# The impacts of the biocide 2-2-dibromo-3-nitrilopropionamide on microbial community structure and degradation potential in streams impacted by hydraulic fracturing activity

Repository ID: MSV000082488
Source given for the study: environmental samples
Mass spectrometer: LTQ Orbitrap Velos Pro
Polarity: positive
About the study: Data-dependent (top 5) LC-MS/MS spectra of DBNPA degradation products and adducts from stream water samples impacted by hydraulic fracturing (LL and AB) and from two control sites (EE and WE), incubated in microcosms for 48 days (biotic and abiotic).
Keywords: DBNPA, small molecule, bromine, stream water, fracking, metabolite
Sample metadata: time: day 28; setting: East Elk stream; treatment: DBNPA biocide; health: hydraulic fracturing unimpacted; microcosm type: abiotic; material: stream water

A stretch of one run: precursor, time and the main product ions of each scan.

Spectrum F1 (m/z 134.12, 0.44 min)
mz;relative abundance %
62.0317;4
72.0807;29
87.0244;5
104.9260;5
110.0927;5
116.1070;100
116.9511;4
117.9952;5
118.0293;4
119.9740;6
120.0235;17
123.0623;5
128.9813;4

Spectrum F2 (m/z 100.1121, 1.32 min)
mz;relative abundance %
58.9580;5
63.9258;6
72.0681;100
96.9383;6

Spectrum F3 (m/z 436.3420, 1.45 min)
mz;relative abundance %
120.0235;14
197.1523;5
210.9505;15
212.9479;5
226.1923;8
260.7569;5
322.9161;49
323.9192;19
324.9132;49
336.2278;8
337.2322;7
337.9730;26
349.7989;5
351.1709;5
389.8555;6
391.2844;100
418.3286;6
418.7735;5

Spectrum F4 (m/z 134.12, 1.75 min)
mz;relative abundance %
52.0796;3
72.0807;27
77.0338;3
106.9387;4
108.9936;4
110.9564;4
115.9395;5
116.1070;100
120.0235;19

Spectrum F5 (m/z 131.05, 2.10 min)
mz;relative abundance %
74.1032;2
98.0471;3
105.9348;2
112.9558;100
120.0237;17

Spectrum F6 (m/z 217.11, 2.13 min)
mz;relative abundance %
83.0855;2
111.0441;6
111.0804;4
120.0236;3
129.0699;3
147.0804;3
155.0703;100
161.1324;3
173.0809;44
199.0965;45

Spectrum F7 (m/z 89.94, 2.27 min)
mz;relative abundance %
58.0232;7
60.0037;6
67.8953;6
69.9770;6
77.9987;100
82.9964;52
87.0040;57

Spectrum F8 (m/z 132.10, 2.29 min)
mz;relative abundance %
57.0837;3
57.9723;3
65.9088;3
78.9609;3
86.0485;3
88.0757;100
91.0392;3
91.9552;7
103.9558;4
105.9349;5
113.9403;6
113.9562;6
113.9638;8
114.0913;17
119.9508;9
120.0236;69

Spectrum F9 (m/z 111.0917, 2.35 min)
mz;relative abundance %
56.0578;43
83.0489;83
89.9643;45
105.9348;100
107.1420;54

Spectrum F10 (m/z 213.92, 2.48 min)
mz;relative abundance %
60.0310;2
73.0282;2
105.9348;6
114.0236;3
119.9510;4
120.0237;28
125.0823;3
125.8665;3
141.0006;11
146.9280;2
158.0271;76
169.9299;5
178.9346;3
195.9122;100
196.1332;18
197.0932;2
207.0495;2
213.9228;58

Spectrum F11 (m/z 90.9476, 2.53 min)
mz;relative abundance %
77.0904;34
78.9989;100
87.0038;37
88.0041;86

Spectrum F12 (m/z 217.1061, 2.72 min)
mz;relative abundance %
83.0855;2
111.0441;6
111.0804;4
120.0237;3
129.0700;2
147.0806;2
155.0703;100
173.0809;46
199.0966;47

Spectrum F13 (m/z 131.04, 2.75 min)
mz;relative abundance %
89.9399;4
97.0398;2
98.0475;5
112.9559;100
120.0236;11

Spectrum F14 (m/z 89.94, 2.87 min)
mz;relative abundance %
58.9083;5
68.9934;17
72.9363;5
77.9987;100
82.9964;68
83.9346;4
86.9018;5
87.0040;58

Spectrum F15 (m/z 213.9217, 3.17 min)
mz;relative abundance %
71.0013;3
71.0559;3
71.9987;3
75.8767;3
85.8759;3
106.8965;3
117.9859;3
120.0235;21
136.0937;4
139.8276;3
141.0002;13
158.0270;100
162.1276;4
169.9295;6
195.9120;98
196.1330;20
213.9227;56

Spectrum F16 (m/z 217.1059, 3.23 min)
mz;relative abundance %
83.0854;2
111.0440;7
111.0804;4
155.0702;100
173.0808;47
199.0965;49

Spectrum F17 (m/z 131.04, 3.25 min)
mz;relative abundance %
89.9398;3
98.0474;5
105.9345;2
112.9558;100
120.0236;17
123.9453;3

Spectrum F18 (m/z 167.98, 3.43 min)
mz;relative abundance %
108.9472;2
120.0236;8
125.9736;100
126.1278;2
139.1232;2
139.9529;9
149.0963;3

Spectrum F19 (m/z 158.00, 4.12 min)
mz;relative abundance %
78.9970;3
106.9920;100
115.1230;3
116.9764;77
120.0237;29
125.0027;4
140.9530;6
141.1387;7

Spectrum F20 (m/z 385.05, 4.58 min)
mz;relative abundance %
146.8570;2
156.1045;2
170.8671;2
215.9532;2
234.1774;5
323.3313;2
334.7278;16
335.2290;6
350.0660;3
366.7555;5
367.0929;9
368.0767;100

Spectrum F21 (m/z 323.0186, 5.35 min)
mz;relative abundance %
251.0339;6
295.0237;8
304.0240;100
305.0275;18
323.0187;72

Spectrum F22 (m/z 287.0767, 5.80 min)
mz;relative abundance %
177.0676;100
214.0849;10
215.0689;19
215.0884;34
233.0986;2
242.1382;3
269.1485;3

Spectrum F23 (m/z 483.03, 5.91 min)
mz;relative abundance %
123.0158;6
160.8027;7
169.0222;5
204.1500;6
208.0415;7
222.2669;7
255.0727;6
286.9436;6
300.8651;6
323.0730;7
354.2385;11
369.8958;5
384.8393;8
464.8059;100
465.3071;13
465.8039;22
466.2901;13
468.6799;6

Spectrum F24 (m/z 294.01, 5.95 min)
mz;relative abundance %
195.9814;14
196.0349;100
275.0101;3
276.0012;77
294.0117;79

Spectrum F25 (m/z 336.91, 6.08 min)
mz;relative abundance %
120.0236;5
209.1653;2
210.1490;9
238.9297;3
255.9611;2
264.9260;13
273.9265;3
280.8982;7
282.9367;8
290.9359;6
291.9366;16
307.9460;6
308.8523;11
308.8932;100
309.9471;3
317.9161;18
318.8840;3
325.9564;7

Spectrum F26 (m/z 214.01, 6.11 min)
mz;relative abundance %
100.1120;4
114.0913;9
120.0237;6
158.0271;3
158.9634;9
168.9478;95
169.1702;3
185.9461;4
185.9745;4
186.0107;57
186.9583;100
195.9586;2
196.1331;5
197.0919;4
204.0213;16
204.9687;7

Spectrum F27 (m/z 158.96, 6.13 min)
mz;relative abundance %
98.0962;4
106.9920;8
113.0596;3
114.0914;13
115.0079;2
115.0866;3
115.0952;3
115.1230;4
116.1069;7
116.9763;5
120.0236;16
140.1070;27
140.9529;100
141.1018;3
141.1104;10
158.9634;96

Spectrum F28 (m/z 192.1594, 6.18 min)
mz;relative abundance %
116.1070;2
120.0236;4
156.1384;15
174.1488;100
192.1595;17

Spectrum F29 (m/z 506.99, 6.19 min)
mz;relative abundance %
360.8649;3
408.8857;34
408.9166;5
417.8862;7
426.8963;18
426.9299;7
435.7939;4
435.8971;11
449.8760;5
461.8288;4
461.9218;3
463.7875;4
478.8284;4
481.8002;5
488.6906;5
488.7336;4
488.8528;100
489.7475;5

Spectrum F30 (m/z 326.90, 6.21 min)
mz;relative abundance %
120.0237;32
228.0196;2
228.9553;2
229.0053;15
229.0755;1
247.0158;2
250.8804;2
282.8628;17
290.8918;10
298.9062;2
300.8735;3
307.8741;2
307.9349;1
308.8713;13
308.8932;54
308.9204;6
326.9039;100

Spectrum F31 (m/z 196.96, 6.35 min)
mz;relative abundance %
98.9842;11
120.0237;48
136.0505;4
137.0345;10
138.9638;2
140.9529;3
154.0612;9
158.9635;4
168.9195;4
170.9139;3
177.9201;3
180.0404;100

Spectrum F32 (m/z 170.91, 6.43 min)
mz;relative abundance %
73.0397;2
120.0236;100
128.0704;3
130.0079;3
138.0339;3
152.8632;4
152.9035;11
152.9677;2
152.9795;4
153.1024;3
154.0499;21

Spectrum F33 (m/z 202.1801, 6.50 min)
mz;relative abundance %
94.0650;2
108.0444;100
109.0477;11
120.0236;52
129.9824;3
145.0188;3
183.9511;2
184.0757;8
192.9221;20

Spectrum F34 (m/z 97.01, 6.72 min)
mz;relative abundance %
60.9865;3
64.9078;2
78.9970;100
97.0075;16

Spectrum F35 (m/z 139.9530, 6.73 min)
mz;relative abundance %
73.0396;3
96.0555;2
98.0714;2
98.0968;2
98.9613;12
98.9977;6
99.0552;3
108.0029;8
111.0918;3
113.0710;4
116.9720;4
120.0236;100
121.0284;2
121.0396;14
122.0713;6
126.9676;5

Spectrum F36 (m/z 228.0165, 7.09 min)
mz;relative abundance %
100.1119;4
120.0236;100
138.0343;5
169.9299;2
184.0298;6
186.8831;2
200.9961;2
209.1649;36
209.9240;7
210.1682;79
211.0408;15
212.0253;2

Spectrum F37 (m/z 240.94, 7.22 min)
mz;relative abundance %
120.0236;54
138.0343;3
171.9220;6
180.0404;10
194.9168;3
196.9170;3
197.0670;20
197.9723;6
212.9274;14
214.0405;5
222.9294;100
223.0462;8
223.1440;3
223.8671;19
224.0302;13
240.9400;96

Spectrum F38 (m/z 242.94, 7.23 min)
mz;relative abundance %
85.0760;4
120.0236;44
163.9944;62
172.0298;5
196.9296;3
224.9272;96
224.9930;4
225.8628;6
225.9771;4
242.9376;100

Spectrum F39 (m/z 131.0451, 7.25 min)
mz;relative abundance %
98.0478;3
112.9558;53
120.0236;100
121.0046;30
122.0047;6

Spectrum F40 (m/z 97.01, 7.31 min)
mz;relative abundance %
54.9842;2
61.9336;2
78.9970;100
87.0296;2
92.9667;2
97.0075;18

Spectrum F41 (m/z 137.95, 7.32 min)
mz;relative abundance %
73.0396;3
74.0237;3
98.0000;4
98.9977;18
101.0346;3
108.0030;38
110.0600;4
110.0714;2
111.0553;6
119.9509;3
119.9873;4
120.0236;100
120.9279;2
127.9940;4
128.9478;8
137.9530;24

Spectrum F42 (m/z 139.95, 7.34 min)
mz;relative abundance %
73.0396;6
74.0238;3
95.9736;7
98.0713;3
98.9613;23
98.9977;19
101.0347;8
108.0030;30
109.0034;5
113.0708;4
116.9720;6
120.0236;100
121.0284;6
121.0397;11
122.0713;4
126.9675;12
129.9468;3
138.0342;5

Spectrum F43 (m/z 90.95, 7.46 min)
mz;relative abundance %
63.9102;12
78.9989;69
79.9967;31
83.9969;31
85.0572;12
88.0043;100
89.0021;39

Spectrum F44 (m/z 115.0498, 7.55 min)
mz;relative abundance %
53.0773;36
57.9871;30
77.0337;33
80.0762;31
81.0602;36
85.0395;65
86.9236;41
88.9316;30
106.0239;100

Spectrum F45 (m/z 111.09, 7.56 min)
mz;relative abundance %
55.9326;78
68.0719;100
69.0866;77
73.1021;78
93.0694;75
95.8927;79
97.9416;66

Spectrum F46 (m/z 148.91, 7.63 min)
mz;relative abundance %
92.9755;2
93.0703;2
104.9133;2
110.8795;2
115.0499;3
119.9509;3
120.0237;100
120.9107;3
121.0076;16
121.0284;5
121.1012;6
130.0298;2
130.9510;4
130.9666;9
131.0080;2
131.0489;2
133.0136;4
138.0344;7

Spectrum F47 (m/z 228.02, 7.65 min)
mz;relative abundance %
80.1007;2
100.1119;2
101.1151;4
117.1392;2
119.9510;4
120.0236;100
138.0341;4
139.0181;2
163.0963;2
169.9303;8
200.9951;3
209.1648;37
209.9243;15
210.1682;88
210.8749;3
211.0403;3
212.8613;2
213.1407;2

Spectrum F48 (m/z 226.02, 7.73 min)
mz;relative abundance %
105.0334;11
119.9505;4
120.0236;100
138.0340;4
147.0442;9
148.0473;3
153.8772;5
169.9064;6
170.9139;5
170.9376;4
180.9225;3
183.9225;5
187.9165;2
197.9337;4
198.9556;3
206.9741;3
207.9181;8
208.8777;4

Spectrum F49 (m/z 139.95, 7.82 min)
mz;relative abundance %
73.0396;7
95.9734;19
98.9613;33
98.9977;32
101.0345;11
108.0030;60
109.0036;3
111.9683;6
113.0708;5
116.9720;10
120.0236;100
121.0396;4
121.9720;5
122.0712;7
122.9263;6
126.9675;16
129.9466;11
138.0346;5

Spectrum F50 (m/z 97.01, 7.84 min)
mz;relative abundance %
55.9477;2
60.9865;6
61.9547;2
75.0061;2
78.9970;100
97.0076;14

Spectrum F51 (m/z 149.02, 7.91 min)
mz;relative abundance %
68.9424;3
78.0838;3
104.9762;3
105.0327;2
105.9350;3
106.9917;4
107.0858;4
111.9649;2
112.9240;3
115.9615;3
119.9510;6
120.0237;100
121.0077;13
121.1011;6
130.9505;4
130.9666;7
133.0139;4
138.0337;4

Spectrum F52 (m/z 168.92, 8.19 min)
mz;relative abundance %
67.9816;3
107.9588;3
118.9540;3
120.0237;86
124.0394;9
124.0759;7
125.9737;23
126.0548;6
127.0389;3
138.0343;5
140.9530;9
141.0659;100
150.9143;9
151.0760;5
152.0343;14
152.8479;3
158.9636;8
159.9580;4

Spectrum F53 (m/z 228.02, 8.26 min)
mz;relative abundance %
100.1121;6
120.0237;44
169.9303;4
199.9311;2
209.1651;50
209.9241;8
210.1140;2
210.1683;100

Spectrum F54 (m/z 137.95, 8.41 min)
mz;relative abundance %
58.0289;3
77.0379;2
93.9743;3
109.9696;4
110.0600;7
110.0710;4
111.0553;13
119.9502;3
120.0236;100
120.9282;11
125.9589;4
128.9477;8
137.9531;14

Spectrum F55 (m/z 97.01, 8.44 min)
mz;relative abundance %
54.9508;3
68.9770;3
70.8979;3
72.0458;4
72.9348;3
75.0819;4
78.9969;100
97.0075;14

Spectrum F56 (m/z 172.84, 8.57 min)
mz;relative abundance %
96.9609;12
101.0596;3
111.0441;29
114.9717;11
120.0237;54
124.9560;11
126.9716;44
128.9508;9
129.0239;7
131.0860;2
131.9505;20
142.9665;45
149.9610;6
154.8611;7
154.9676;3
155.0704;100

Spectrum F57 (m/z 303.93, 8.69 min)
mz;relative abundance %
120.0236;100
162.0762;6
202.1073;21
203.1107;33
204.0445;24
220.0392;34
232.0394;46
248.0343;17
262.8572;16
275.0446;8
276.0291;38
280.8679;13
284.9511;6
285.8291;9
286.7889;8
286.8829;6
287.8287;9
288.8273;7

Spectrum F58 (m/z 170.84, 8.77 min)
mz;relative abundance %
55.9606;2
80.0579;2
80.0972;2
87.1075;2
119.9749;2
120.0235;100
124.9766;4
129.9584;6
140.9709;3
141.9676;2
143.9742;4
147.9690;4
152.8634;10
152.9034;18
154.0497;25
155.9736;3
161.1865;3
166.1092;2

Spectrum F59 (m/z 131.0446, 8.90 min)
mz;relative abundance %
89.9397;2
98.0474;3
112.9558;100
120.0236;72

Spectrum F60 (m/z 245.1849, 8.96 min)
mz;relative abundance %
100.1121;16
117.1387;8
120.0237;5
209.1650;100
210.1490;7
227.1756;56
228.1230;3
228.1594;3
